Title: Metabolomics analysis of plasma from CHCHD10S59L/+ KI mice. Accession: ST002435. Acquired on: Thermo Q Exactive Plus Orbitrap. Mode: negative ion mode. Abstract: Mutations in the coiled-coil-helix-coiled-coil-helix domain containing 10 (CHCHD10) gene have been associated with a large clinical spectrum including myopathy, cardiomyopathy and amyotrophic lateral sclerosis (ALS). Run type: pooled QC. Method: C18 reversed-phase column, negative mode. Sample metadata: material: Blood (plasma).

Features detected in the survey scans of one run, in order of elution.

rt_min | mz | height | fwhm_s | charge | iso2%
12.41 | 117.918 | 1.1e6 | 2 | - | -
12.41 | 310.239 | 5.5e5 | 2 | 1 | -
12.41 | 513.137 | 1.8e5 | 22 | - | -
12.41 | 417.229 | 7.2e5 | 3 | 1 | -
12.41 | 513.245 | 1.7e5 | 3 | - | -
12.42 | 337.200 | 1.7e5 | 7 | - | -
12.42 | 267.197 | 3.6e5 | 5 | 1 | -
12.42 | 257.213 | 2.8e5 | 4 | - | -
12.43 | 330.900 | 1.6e5 | 49 | - | -
12.44 | 117.918 | 9.0e5 | 2 | - | -
12.44 | 385.200 | 4.2e5 | 3 | 1 | -
12.44 | 555.216 | 2.8e5 | 2 | 1 | -
12.44 | 453.188 | 1.5e5 | 2 | 1 | -
12.44 | 291.161 | 5.0e5 | 5 | 1 | -
12.45 | 115.907 | 2.3e5 | 1 | - | -
12.45 | 114.989 | 1.9e5 | 5 | - | -
12.45 | 112.972 | 1.6e5 | 1 | - | -
12.46 | 118.926 | 3.0e5 | 4 | - | -
12.46 | 323.223 | 2.8e5 | 5 | 1 | -
12.48 | 309.102 | 2.2e5 | 12 | - | -
12.49 | 483.306 | 1.9e5 | 4 | - | -
12.49 | 407.203 | 1.7e5 | 4 | - | -
12.49 | 339.216 | 4.6e5 | 7 | 1 | -
12.49 | 461.214 | 2.4e5 | 3 | - | -
12.49 | 393.226 | 6.7e5 | 3 | 1 | -
12.49 | 312.255 | 2.8e5 | 3 | 1 | -
12.49 | 223.110 | 1.9e5 | 7 | - | -
12.49 | 455.317 | 1.7e5 | 3 | - | -
12.50 | 574.241 | 1.9e5 | 4 | - | -
12.51 | 848.206 | 2.5e5 | 7 | - | -
12.51 | 854.223 | 2.8e5 | 5 | 1 | -
12.51 | 241.145 | 1.6e5 | 3 | - | -
12.52 | 585.274 | 2.1e5 | 5 | - | -
12.52 | 640.231 | 1.8e5 | 7 | - | -
12.52 | 130.983 | 1.5e5 | 3 | - | -
12.52 | 786.235 | 6.2e5 | 9 | 1 | -
12.52 | 780.219 | 4.5e5 | 7 | 1 | -
12.53 | 712.231 | 7.5e5 | 6 | 1 | -
12.53 | 572.244 | 3.2e5 | 7 | - | -
12.53 | 662.216 | 2.1e5 | 7 | 1 | -
12.53 | 118.926 | 3.2e5 | 1 | - | -
12.53 | 134.864 | 1.7e5 | 21 | - | -
12.54 | 243.160 | 2.1e5 | 3 | - | -
12.55 | 255.197 | 2.1e5 | 4 | - | -
12.55 | 281.213 | 2.1e5 | 4 | - | -
12.56 | 118.926 | 2.9e5 | 2 | - | -
12.56 | 84.989 | 2.5e5 | 2 | - | -
12.56 | 443.302 | 2.3e5 | 3 | 1 | -
12.56 | 654.204 | 2.0e5 | 8 | - | -
12.56 | 337.239 | 1.9e5 | 7 | - | -
12.57 | 117.918 | 1.1e6 | 7 | - | -
12.57 | 431.203 | 5.7e5 | 3 | 1 | -
12.57 | 297.207 | 3.2e5 | 3 | - | -
12.57 | 393.138 | 1.8e5 | 3 | - | -
12.57 | 499.192 | 1.8e5 | 4 | - | -
12.57 | 114.933 | 5.6e5 | 20 | - | -
12.57 | 267.197 | 2.6e5 | 4 | - | -
12.58 | 385.260 | 8.4e5 | 4 | 1 | -
12.58 | 407.242 | 2.1e5 | 4 | - | -
12.58 | 323.223 | 1.7e5 | 4 | - | -
12.58 | 582.340 | 2.8e5 | 5 | 1 | -
12.58 | 261.044 | 2.1e5 | 13 | - | -
12.59 | 279.128 | 2.8e5 | 17 | 1 | -
12.60 | 117.918 | 9.5e5 | 2 | - | -
12.60 | 100.932 | 4.1e5 | 1 | - | -
12.61 | 355.250 | 2.3e5 | 5 | - | -
12.61 | 118.926 | 3.4e5 | 5 | - | -
12.62 | 361.200 | 7.0e5 | 8 | - | -
12.62 | 431.244 | 2.3e5 | 3 | 1 | -
12.62 | 335.060 | 2.2e5 | 12 | - | -
12.62 | 642.228 | 1.8e5 | 10 | - | -
12.63 | 529.282 | 1.0e6 | 3 | 1 | 11
12.63 | 429.188 | 2.8e5 | 9 | - | -
12.64 | 114.989 | 1.9e5 | 12 | - | -
12.66 | 499.294 | 6.6e5 | 6 | 1 | -
12.66 | 648.245 | 6.1e5 | 8 | 1 | -
12.66 | 115.906 | 1.7e5 | 4 | - | -
12.66 | 315.197 | 1.6e5 | 2 | - | -
12.66 | 317.213 | 4.6e5 | 2 | 1 | -
12.66 | 100.925 | 3.2e5 | 108 | - | -
12.66 | 255.197 | 2.1e5 | 5 | 1 | -
12.67 | 545.277 | 2.1e5 | 5 | 1 | -
12.67 | 333.205 | 3.6e5 | 3 | 1 | -
12.67 | 566.278 | 3.6e5 | 5 | - | -
12.67 | 311.185 | 2.9e5 | 3 | - | -
12.68 | 716.233 | 2.6e5 | 8 | - | -
12.68 | 387.182 | 1.6e5 | 3 | - | -
12.68 | 315.254 | 3.4e5 | 4 | - | -
12.68 | 339.216 | 2.3e5 | 2 | - | -
12.68 | 341.213 | 2.0e5 | 3 | - | -
12.69 | 469.365 | 2.3e5 | 4 | 1 | -
12.70 | 304.084 | 3.1e5 | 9 | 1 | -
12.70 | 117.918 | 1.1e6 | 7 | - | -
12.70 | 119.034 | 2.8e5 | 108 | - | -
12.70 | 101.023 | 2.7e5 | 80 | - | -
12.70 | 373.177 | 2.4e5 | 2 | - | -
12.73 | 368.890 | 1.5e5 | 37 | - | -
12.73 | 229.181 | 1.9e5 | 17 | - | -
12.74 | 146.960 | 6.2e5 | 29 | - | -
12.74 | 178.948 | 3.2e5 | 45 | - | -
